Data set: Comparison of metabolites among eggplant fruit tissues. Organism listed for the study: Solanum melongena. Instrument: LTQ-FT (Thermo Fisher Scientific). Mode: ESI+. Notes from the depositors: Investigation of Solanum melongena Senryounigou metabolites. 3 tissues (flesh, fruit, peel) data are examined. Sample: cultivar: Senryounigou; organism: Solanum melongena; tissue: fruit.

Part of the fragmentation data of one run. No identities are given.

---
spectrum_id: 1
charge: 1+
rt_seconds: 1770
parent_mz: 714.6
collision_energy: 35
mz: [696.3, 534.4, 697.4, 573.5, 516.6, 552.1, 574.6]
intensity: [100, 16, 7, 7, 2, 2, 2]

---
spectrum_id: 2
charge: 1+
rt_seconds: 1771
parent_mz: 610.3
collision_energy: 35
mz: [448.3, 397.3, 577.3, 449.3, 398.3, 436.2, 195.2, 365.3, 396.6, 578.4, 368.3, 236.2, 366.3, 450.3, 592.4, 437.4, 336.3, 224.3, 395.3, 413.2, 399.3, 380.2]
intensity: [100, 87, 25, 22, 19, 14, 13, 11, 11, 9, 9, 7, 5, 4, 4, 4, 3, 3, 3, 3, 3, 2]

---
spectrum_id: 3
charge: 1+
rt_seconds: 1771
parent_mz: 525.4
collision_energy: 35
mz: [506.5, 184.1, 507.4, 508.6]
intensity: [100, 36, 32, 4]

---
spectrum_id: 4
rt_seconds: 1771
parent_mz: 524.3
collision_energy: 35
mz: [506.4, 184.1, 507.4]
intensity: [100, 39, 27]

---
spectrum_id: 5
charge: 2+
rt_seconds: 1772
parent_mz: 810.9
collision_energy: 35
mz: [680.1, 736.4, 737.1, 1164.6, 788.1, 1165.6, 680.9, 723.1, 722.3, 666.6, 665.8, 1065.5, 1221.6, 793.2, 738.0, 727.7, 1222.5, 1166.5, 681.5, 794.1, 1066.6, 994.5]
intensity: [100, 97, 97, 37, 30, 23, 21, 20, 18, 16, 15, 14, 14, 12, 11, 10, 9, 8, 7, 7, 7, 7]

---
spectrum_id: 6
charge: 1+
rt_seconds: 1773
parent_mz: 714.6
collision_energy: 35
mz: [696.4, 534.4, 573.5, 697.5, 516.6, 574.6, 552.1]
intensity: [100, 16, 5, 3, 3, 3, 3]

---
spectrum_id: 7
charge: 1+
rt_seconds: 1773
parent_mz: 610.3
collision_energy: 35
mz: [397.2, 448.2, 398.3, 577.4, 449.3, 195.2, 365.3, 578.3, 436.2, 368.4, 236.3, 366.3, 395.4, 450.4, 592.2, 437.2, 369.4, 434.3, 591.3, 174.2, 399.3, 348.2]
intensity: [100, 96, 22, 21, 20, 15, 12, 11, 11, 10, 7, 6, 4, 4, 3, 3, 3, 3, 3, 2, 2, 2]

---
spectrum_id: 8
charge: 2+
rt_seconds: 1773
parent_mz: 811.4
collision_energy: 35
mz: [736.6, 680.1, 737.6, 1164.6, 666.1, 1165.6, 788.0, 681.2, 722.4, 1065.5, 1221.6, 723.1, 793.5, 1222.6, 1166.6, 1066.6, 789.0, 667.0, 727.8, 994.5, 308.2, 792.8]
intensity: [100, 57, 19, 18, 18, 13, 12, 11, 10, 9, 9, 9, 6, 5, 5, 4, 4, 4, 4, 3, 3, 3]

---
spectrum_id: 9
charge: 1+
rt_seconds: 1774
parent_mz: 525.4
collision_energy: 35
mz: [506.4, 184.2, 507.4, 508.4, 185.1]
intensity: [100, 38, 27, 4, 3]

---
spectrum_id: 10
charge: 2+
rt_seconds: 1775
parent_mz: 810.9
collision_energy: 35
mz: [736.4, 680.1, 737.1, 1164.6, 666.1, 788.0, 1165.6, 722.6, 681.1, 1221.7, 1065.6, 727.7, 1222.6, 1066.7, 994.6, 738.3, 666.9, 793.5, 792.8, 1166.7, 788.9, 308.2]
intensity: [100, 89, 64, 30, 28, 24, 23, 22, 17, 14, 14, 13, 8, 7, 7, 7, 6, 5, 5, 5, 5, 5]

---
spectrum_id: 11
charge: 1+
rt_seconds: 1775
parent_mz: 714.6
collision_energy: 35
mz: [696.4, 534.5, 573.5, 697.4, 552.1, 574.6, 516.7]
intensity: [100, 17, 6, 4, 4, 3, 3]

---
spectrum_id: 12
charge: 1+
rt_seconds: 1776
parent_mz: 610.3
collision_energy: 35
mz: [448.3, 397.3, 577.3, 398.3, 449.2, 195.1, 365.2, 436.2, 236.2, 368.2, 578.4, 396.6, 366.3, 450.3, 591.3, 437.3, 399.3, 174.2, 369.2, 434.3, 395.3, 224.3]
intensity: [100, 93, 24, 23, 22, 16, 14, 10, 10, 9, 7, 7, 4, 4, 3, 3, 3, 3, 3, 3, 3, 3]

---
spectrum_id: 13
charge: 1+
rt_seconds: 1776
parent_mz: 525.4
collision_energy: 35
mz: [506.5, 184.1, 507.4, 508.4]
intensity: [100, 36, 24, 4]

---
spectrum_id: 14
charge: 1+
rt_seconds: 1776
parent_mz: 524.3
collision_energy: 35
mz: [506.5, 184.1, 507.5]
intensity: [100, 39, 26]

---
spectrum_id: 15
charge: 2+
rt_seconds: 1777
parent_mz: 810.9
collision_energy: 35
mz: [736.6, 680.1, 722.6, 788.2, 1164.6, 737.6, 666.2, 1165.6, 681.1, 1221.7, 1065.5, 727.8, 1222.6, 1066.5, 994.5, 1166.6, 793.6, 995.4, 723.6, 308.3, 667.0, 794.5]
intensity: [100, 52, 20, 18, 15, 14, 14, 12, 10, 9, 9, 6, 6, 5, 5, 5, 5, 3, 3, 3, 3, 3]

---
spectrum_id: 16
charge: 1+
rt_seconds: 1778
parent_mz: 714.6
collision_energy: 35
mz: [696.4, 534.5, 573.5, 697.4, 574.4, 552.1, 516.5]
intensity: [100, 16, 6, 5, 3, 3, 2]

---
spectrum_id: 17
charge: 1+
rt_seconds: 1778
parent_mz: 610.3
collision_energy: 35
mz: [448.3, 397.3, 449.3, 398.3, 577.3, 195.1, 365.3, 436.2, 396.6, 368.3, 578.3, 236.2, 366.4, 399.4, 450.3, 395.3, 437.3, 591.4, 592.4, 174.2, 337.3, 434.2]
intensity: [100, 99, 26, 26, 25, 18, 15, 14, 12, 11, 9, 7, 5, 5, 5, 3, 3, 3, 3, 3, 2, 2]

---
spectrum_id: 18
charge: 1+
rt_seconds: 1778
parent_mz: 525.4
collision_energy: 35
mz: [506.4, 184.1, 507.5, 508.6, 185.2]
intensity: [100, 36, 24, 5, 2]

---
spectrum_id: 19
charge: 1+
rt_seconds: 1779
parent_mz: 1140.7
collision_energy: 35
mz: [1081.6, 1082.7, 1121.7, 1122.7, 1083.7, 1084.8, 1123.8, 1010.6, 1054.7, 1011.5, 1124.8, 1111.8, 1053.8]
intensity: [100, 52, 33, 26, 20, 7, 6, 6, 3, 3, 2, 2, 2]

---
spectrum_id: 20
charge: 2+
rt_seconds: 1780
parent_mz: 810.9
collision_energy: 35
mz: [736.6, 680.5, 679.8, 1164.6, 737.4, 666.1, 722.7, 788.2, 1165.6, 1065.6, 1222.6, 793.5, 1221.6, 994.5, 727.7, 1066.5, 681.6, 738.0, 789.2, 1166.7, 792.8, 666.9]
intensity: [100, 33, 32, 21, 20, 18, 17, 17, 12, 10, 7, 7, 7, 5, 5, 5, 5, 5, 4, 3, 3, 3]

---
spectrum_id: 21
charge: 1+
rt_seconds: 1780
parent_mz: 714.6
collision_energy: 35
mz: [696.4, 534.4, 573.4, 516.6, 697.5, 552.2]
intensity: [100, 16, 6, 3, 3, 2]

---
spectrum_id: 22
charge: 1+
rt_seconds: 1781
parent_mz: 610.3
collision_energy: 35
mz: [448.2, 397.2, 577.4, 398.3, 449.3, 195.1, 365.2, 436.2, 368.2, 578.4, 366.2, 236.3, 450.4, 434.3, 592.4, 437.2, 413.4, 593.3, 348.3, 395.4, 399.3, 591.3]
intensity: [100, 98, 25, 24, 23, 16, 13, 13, 11, 7, 6, 5, 4, 4, 4, 4, 3, 3, 3, 2, 2, 2]

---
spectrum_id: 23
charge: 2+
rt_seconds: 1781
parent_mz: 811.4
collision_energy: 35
mz: [736.7, 680.5, 679.9, 737.6, 1164.6, 722.6, 1165.6, 666.0, 787.9, 793.3, 788.6, 1065.5, 1221.6, 666.7, 727.7, 794.2, 1222.6, 681.6, 1066.6, 1166.7, 994.5, 308.3]
intensity: [100, 33, 31, 26, 16, 12, 12, 10, 10, 10, 9, 9, 8, 8, 6, 5, 5, 5, 5, 5, 4, 4]

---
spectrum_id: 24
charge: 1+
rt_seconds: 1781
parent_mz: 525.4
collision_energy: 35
mz: [506.4, 184.1, 507.4, 508.4]
intensity: [100, 36, 23, 4]

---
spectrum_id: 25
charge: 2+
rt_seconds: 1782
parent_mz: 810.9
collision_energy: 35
mz: [736.6, 680.1, 1164.5, 788.1, 666.1, 722.5, 737.6, 681.1, 1165.6, 793.4, 727.8, 1221.6, 1065.6, 723.4, 1222.6, 1066.6, 789.1, 994.4, 667.1, 308.3, 1166.7, 439.3]
intensity: [100, 58, 17, 16, 15, 14, 14, 12, 11, 8, 6, 6, 6, 6, 5, 5, 4, 3, 3, 3, 2, 2]

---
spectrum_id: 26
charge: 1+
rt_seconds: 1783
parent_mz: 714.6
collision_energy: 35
mz: [696.4, 534.4, 573.4, 697.4, 516.6, 574.6]
intensity: [100, 16, 5, 5, 3, 2]

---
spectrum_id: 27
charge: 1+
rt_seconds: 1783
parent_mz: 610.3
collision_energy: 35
mz: [448.3, 397.3, 398.4, 449.3, 577.3, 195.2, 365.2, 436.2, 396.6, 578.3, 368.2, 236.2, 366.3, 450.3, 174.2, 437.3, 395.4, 591.4, 434.2, 367.6, 592.4, 380.4]
intensity: [100, 95, 26, 25, 24, 17, 16, 14, 11, 9, 9, 9, 4, 4, 4, 3, 3, 3, 3, 2, 2, 2]

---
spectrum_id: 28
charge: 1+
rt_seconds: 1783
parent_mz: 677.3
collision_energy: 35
mz: [467.3, 485.2, 435.3, 627.2, 645.2, 659.3, 453.3, 417.4, 609.3, 641.3, 503.1, 449.2, 291.0, 455.2, 281.2, 486.0, 468.3, 365.3, 389.4, 283.2, 437.4, 407.2]
intensity: [100, 80, 53, 38, 29, 29, 24, 20, 15, 14, 14, 10, 8, 7, 7, 7, 6, 6, 5, 4, 4, 3]

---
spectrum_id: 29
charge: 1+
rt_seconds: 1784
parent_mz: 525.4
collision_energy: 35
mz: [506.4, 184.1, 507.5, 508.4, 185.2]
intensity: [100, 39, 28, 5, 3]

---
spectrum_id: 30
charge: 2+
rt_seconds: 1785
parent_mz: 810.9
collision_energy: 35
mz: [737.1, 736.3, 680.1, 666.2, 1164.6, 681.0, 1165.6, 1221.6, 1065.5, 788.1, 722.4, 793.2, 723.2, 788.7, 1222.6, 667.0, 1166.7, 1066.6, 994.5, 794.1, 728.2, 308.2]
intensity: [100, 95, 94, 31, 27, 25, 24, 18, 18, 18, 18, 16, 15, 11, 10, 9, 8, 7, 7, 7, 6, 5]

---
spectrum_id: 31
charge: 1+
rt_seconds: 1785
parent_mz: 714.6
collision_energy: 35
mz: [696.4, 534.4, 573.5, 516.5]
intensity: [100, 19, 7, 2]

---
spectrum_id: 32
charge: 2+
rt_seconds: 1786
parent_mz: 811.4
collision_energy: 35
mz: [736.6, 679.8, 680.6, 737.7, 1164.6, 788.2, 722.5, 666.6, 1221.6, 665.9, 1065.6, 1165.5, 793.5, 994.5, 789.1, 681.5, 1066.6, 1222.7, 727.7, 1166.6, 308.3, 723.4]
intensity: [100, 42, 30, 22, 19, 15, 13, 11, 11, 10, 9, 9, 6, 5, 5, 5, 5, 5, 4, 4, 4, 2]

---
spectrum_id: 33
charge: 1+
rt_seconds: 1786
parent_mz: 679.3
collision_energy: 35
mz: [647.3, 487.3, 486.6, 437.3, 455.3, 468.4, 469.4, 273.2, 628.4, 485.4, 661.2, 436.2, 643.4, 419.3, 629.3, 454.4, 271.1, 441.2, 283.2, 660.2, 642.2, 467.3]
intensity: [100, 97, 66, 57, 44, 42, 42, 25, 25, 22, 18, 18, 17, 16, 14, 13, 11, 10, 9, 8, 8, 8]

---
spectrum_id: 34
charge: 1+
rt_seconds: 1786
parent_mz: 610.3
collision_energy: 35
mz: [397.3, 448.3, 398.3, 577.3, 449.3, 195.2, 365.2, 368.3, 436.3, 236.2, 578.3, 366.3, 395.4, 399.4, 380.3, 592.4, 434.3, 591.4, 450.2, 579.3, 192.2, 437.2]
intensity: [100, 83, 23, 19, 18, 15, 11, 10, 9, 7, 7, 4, 4, 4, 3, 3, 3, 3, 3, 3, 2, 2]

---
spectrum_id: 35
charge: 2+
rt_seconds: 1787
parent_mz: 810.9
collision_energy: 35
mz: [736.6, 680.0, 1164.5, 737.6, 1165.5, 722.6, 1065.5, 788.7, 666.6, 681.0, 1221.7, 787.9, 793.6, 665.8, 994.5, 671.5, 727.9, 1222.7, 1066.6, 738.5, 456.4, 995.6]
intensity: [100, 51, 20, 19, 12, 12, 10, 10, 10, 10, 7, 7, 6, 6, 5, 5, 5, 5, 4, 4, 3, 3]

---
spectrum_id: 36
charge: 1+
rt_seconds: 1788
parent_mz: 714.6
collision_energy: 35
mz: [696.4, 534.4, 573.5, 697.5, 516.5, 574.5]
intensity: [100, 18, 6, 4, 2, 2]

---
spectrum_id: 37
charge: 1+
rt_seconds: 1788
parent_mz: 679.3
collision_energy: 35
mz: [487.2, 647.4, 437.3, 486.4, 469.4, 455.3, 273.3, 468.4, 271.2, 436.6, 409.3, 660.3, 646.7, 629.2, 467.1, 449.3, 427.3, 628.2, 441.4, 485.1, 643.4, 419.4]
intensity: [100, 91, 52, 40, 33, 26, 21, 16, 15, 15, 14, 13, 13, 12, 10, 8, 8, 8, 8, 7, 7, 6]

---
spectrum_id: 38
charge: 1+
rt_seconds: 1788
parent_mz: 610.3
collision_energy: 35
mz: [397.3, 448.3, 449.3, 398.3, 577.3, 436.2, 195.1, 365.3, 396.6, 368.3, 236.1, 578.3, 450.4, 399.4, 395.3, 592.4, 366.3, 174.1, 434.2, 192.1, 196.2, 413.2]
intensity: [100, 98, 28, 26, 25, 14, 14, 13, 12, 11, 10, 9, 4, 4, 4, 4, 3, 3, 3, 2, 2, 2]

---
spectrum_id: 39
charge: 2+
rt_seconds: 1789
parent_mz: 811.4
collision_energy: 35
mz: [736.6, 680.6, 679.9, 737.7, 1164.6, 722.7, 788.1, 1165.5, 666.6, 1065.5, 665.9, 1221.6, 727.7, 681.5, 1066.6, 789.0, 1166.6, 994.5, 793.5, 1222.7, 792.8, 308.2]
intensity: [100, 33, 32, 19, 19, 19, 14, 12, 9, 9, 9, 7, 6, 5, 5, 5, 4, 4, 4, 4, 4, 4]

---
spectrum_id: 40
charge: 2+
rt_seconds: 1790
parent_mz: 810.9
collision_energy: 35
mz: [736.6, 680.1, 666.1, 737.6, 1164.6, 722.7, 1165.6, 681.2, 1065.5, 787.8, 788.6, 727.8, 1221.6, 1222.6, 793.6, 723.6, 994.5, 1166.6, 792.9, 1066.6, 671.2, 667.1]
intensity: [100, 66, 18, 18, 17, 16, 11, 11, 11, 9, 8, 7, 7, 6, 6, 5, 5, 5, 5, 4, 3, 3]

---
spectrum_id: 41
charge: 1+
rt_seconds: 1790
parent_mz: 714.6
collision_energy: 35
mz: [696.4, 534.4, 573.5, 697.4, 574.4, 552.1, 516.5]
intensity: [100, 14, 6, 3, 3, 3, 2]

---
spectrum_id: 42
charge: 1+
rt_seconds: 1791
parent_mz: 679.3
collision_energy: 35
mz: [647.4, 487.1, 437.3, 455.2, 469.3, 273.1, 486.4, 629.2, 468.4, 643.2, 419.4, 409.3, 271.4, 391.4, 628.2, 661.2, 485.6, 467.3, 427.4, 642.3, 454.0, 283.3]
intensity: [100, 98, 74, 43, 41, 35, 27, 19, 18, 17, 14, 12, 12, 12, 11, 10, 9, 8, 7, 7, 6, 6]

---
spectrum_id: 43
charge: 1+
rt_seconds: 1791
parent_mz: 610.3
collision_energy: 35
mz: [397.2, 448.3, 449.3, 398.3, 577.4, 436.2, 195.2, 365.3, 578.3, 368.4, 236.2, 450.4, 395.4, 437.3, 592.5, 174.2, 366.2, 591.4, 224.2, 380.3, 399.3, 336.2]
intensity: [100, 96, 28, 26, 24, 15, 14, 11, 10, 8, 8, 5, 5, 4, 4, 4, 4, 3, 3, 3, 3, 3]

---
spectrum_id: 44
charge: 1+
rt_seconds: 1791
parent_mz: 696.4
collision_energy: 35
mz: [647.3, 486.9, 455.2, 678.9, 646.6, 678.1, 262.3, 629.3, 516.5, 628.4, 355.2, 468.4, 437.4, 485.4, 660.1, 413.5, 534.5, 621.0, 337.3, 456.2, 661.0, 301.5]
intensity: [100, 77, 59, 43, 31, 28, 18, 16, 12, 11, 11, 10, 10, 9, 8, 7, 4, 4, 3, 3, 3, 3]

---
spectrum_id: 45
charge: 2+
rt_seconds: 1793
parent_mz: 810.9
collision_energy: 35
mz: [736.6, 680.1, 722.6, 1164.6, 737.5, 666.0, 1165.6, 788.4, 666.6, 1065.5, 680.9, 793.7, 1221.6, 1222.6, 727.9, 723.7, 793.0, 787.8, 789.1, 1066.5, 1166.5, 308.3]
intensity: [100, 56, 20, 19, 17, 12, 11, 11, 11, 10, 10, 8, 8, 6, 6, 5, 5, 5, 4, 4, 3, 3]

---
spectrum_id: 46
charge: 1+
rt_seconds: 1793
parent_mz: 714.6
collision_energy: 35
mz: [696.3, 534.4, 697.4, 573.5, 516.5]
intensity: [100, 20, 5, 4, 3]

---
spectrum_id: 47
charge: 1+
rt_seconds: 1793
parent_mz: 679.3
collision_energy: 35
mz: [647.5, 487.3, 437.3, 469.3, 455.2, 486.4, 468.3, 273.3, 271.1, 661.3, 646.7, 435.5, 642.3, 419.3, 467.4, 409.3, 628.8, 436.5, 660.0, 643.3, 454.1, 485.4]
intensity: [100, 89, 77, 55, 51, 35, 28, 24, 24, 22, 22, 17, 16, 15, 15, 13, 12, 12, 10, 10, 10, 9]

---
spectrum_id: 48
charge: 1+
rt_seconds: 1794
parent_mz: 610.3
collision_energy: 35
mz: [397.3, 448.2, 577.4, 398.3, 449.3, 195.1, 365.2, 436.3, 368.3, 396.6, 578.3, 236.2, 450.4, 366.4, 399.4, 174.1, 395.3, 592.3, 336.1, 437.4, 434.2, 196.2]
intensity: [100, 94, 26, 25, 25, 16, 15, 15, 11, 8, 7, 7, 4, 4, 4, 4, 3, 3, 3, 2, 2, 2]

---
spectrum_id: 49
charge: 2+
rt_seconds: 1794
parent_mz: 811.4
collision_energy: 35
mz: [736.7, 680.1, 1164.5, 788.1, 737.8, 666.1, 1165.6, 722.6, 681.0, 1221.7, 1065.5, 727.6, 789.2, 1066.6, 793.7, 1222.8, 667.1, 1166.6, 681.9, 671.2, 994.6, 723.6]
intensity: [100, 54, 17, 16, 15, 15, 11, 11, 10, 8, 7, 5, 5, 4, 4, 4, 4, 3, 3, 3, 3, 3]

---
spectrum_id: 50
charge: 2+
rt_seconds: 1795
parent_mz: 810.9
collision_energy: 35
mz: [736.4, 680.1, 737.0, 666.1, 737.6, 722.7, 1164.5, 681.0, 1165.5, 788.2, 1221.6, 1222.6, 1065.5, 994.5, 727.8, 789.2, 679.2, 794.1, 667.1, 793.3, 723.4, 421.2]
intensity: [100, 87, 69, 42, 31, 29, 29, 29, 19, 18, 15, 14, 14, 10, 10, 9, 9, 8, 7, 7, 7, 6]

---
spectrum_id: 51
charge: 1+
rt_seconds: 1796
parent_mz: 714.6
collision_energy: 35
mz: [696.4, 534.4, 573.5, 697.3, 552.2, 574.5]
intensity: [100, 15, 7, 4, 3, 2]

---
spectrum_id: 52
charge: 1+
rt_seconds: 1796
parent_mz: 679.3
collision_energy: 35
mz: [647.4, 487.1, 486.4, 469.3, 437.4, 455.4, 454.8, 273.2, 468.5, 646.4, 271.1, 629.3, 436.6, 409.4, 628.3, 661.5, 485.2, 419.3, 660.7, 301.2, 611.3, 642.7]
intensity: [100, 71, 57, 44, 43, 36, 19, 18, 14, 14, 13, 12, 12, 11, 11, 11, 10, 9, 8, 8, 7, 6]

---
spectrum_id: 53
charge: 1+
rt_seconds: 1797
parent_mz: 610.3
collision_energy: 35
mz: [448.3, 397.3, 449.3, 398.2, 577.3, 195.1, 365.3, 436.2, 368.3, 396.6, 236.3, 578.3, 366.3, 395.4, 450.3, 404.4, 592.4, 399.4, 593.3, 224.2, 348.3, 579.4]
intensity: [100, 91, 24, 22, 21, 15, 14, 12, 10, 8, 8, 6, 5, 5, 4, 3, 3, 3, 3, 3, 3, 2]

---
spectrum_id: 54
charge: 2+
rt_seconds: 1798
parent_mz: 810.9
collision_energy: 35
mz: [736.6, 680.5, 679.8, 722.7, 1164.7, 737.7, 1165.7, 665.9, 788.0, 788.7, 666.7, 1065.6, 1221.6, 1066.7, 793.6, 792.9, 1222.6, 308.3, 723.5, 1166.7, 727.8, 994.6]
intensity: [100, 32, 30, 18, 18, 13, 12, 10, 10, 9, 9, 8, 7, 5, 5, 5, 5, 5, 4, 4, 4, 4]

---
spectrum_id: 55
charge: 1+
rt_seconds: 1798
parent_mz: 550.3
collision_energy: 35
mz: [184.1, 532.3, 516.3, 514.3, 434.4, 324.4, 533.4]
intensity: [100, 47, 23, 16, 6, 3, 2]

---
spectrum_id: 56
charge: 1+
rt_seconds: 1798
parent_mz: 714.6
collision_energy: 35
mz: [696.4, 534.3, 573.5, 697.5, 516.5]
intensity: [100, 13, 6, 3, 2]

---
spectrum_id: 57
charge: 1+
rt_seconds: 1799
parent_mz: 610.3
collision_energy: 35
mz: [397.2, 448.3, 449.3, 398.3, 577.3, 195.1, 365.3, 368.2, 436.3, 578.4, 236.2, 366.4, 399.3, 450.2, 395.3, 434.4, 437.3, 336.4, 369.2, 592.4, 348.4, 579.4]
intensity: [100, 99, 28, 24, 23, 17, 14, 12, 12, 10, 9, 5, 4, 4, 4, 3, 3, 3, 2, 2, 2, 2]

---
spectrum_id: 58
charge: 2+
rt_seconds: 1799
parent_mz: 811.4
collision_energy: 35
mz: [736.7, 680.1, 666.2, 788.2, 737.6, 722.6, 1164.6, 1165.6, 680.9, 1221.7, 1065.6, 793.1, 1066.6, 727.5, 728.2, 794.1, 994.5, 1166.7, 1222.7, 667.1, 723.7, 995.5]
intensity: [100, 69, 21, 20, 18, 17, 17, 13, 12, 11, 9, 8, 5, 5, 5, 5, 4, 4, 4, 3, 3, 3]

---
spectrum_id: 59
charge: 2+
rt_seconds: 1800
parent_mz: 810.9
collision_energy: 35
mz: [736.7, 680.6, 679.8, 1164.5, 666.2, 788.2, 722.7, 1165.5, 737.5, 1221.6, 793.1, 1065.5, 723.5, 1222.7, 794.0, 667.1, 789.1, 1066.5, 727.7, 1166.5, 994.6, 738.2]
intensity: [100, 32, 32, 19, 18, 16, 14, 13, 11, 9, 8, 8, 6, 6, 5, 5, 4, 4, 4, 4, 4, 3]

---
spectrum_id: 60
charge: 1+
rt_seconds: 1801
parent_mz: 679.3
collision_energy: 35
mz: [647.3, 487.2, 437.3, 455.2, 629.0, 283.2, 469.4, 273.3, 468.7, 271.2, 419.4, 611.3, 661.2, 631.5, 643.4, 409.3, 457.3, 427.1, 438.7, 454.5, 301.1, 439.5]
intensity: [100, 81, 64, 54, 48, 47, 45, 34, 19, 18, 18, 17, 16, 15, 14, 10, 10, 9, 6, 5, 5, 5]
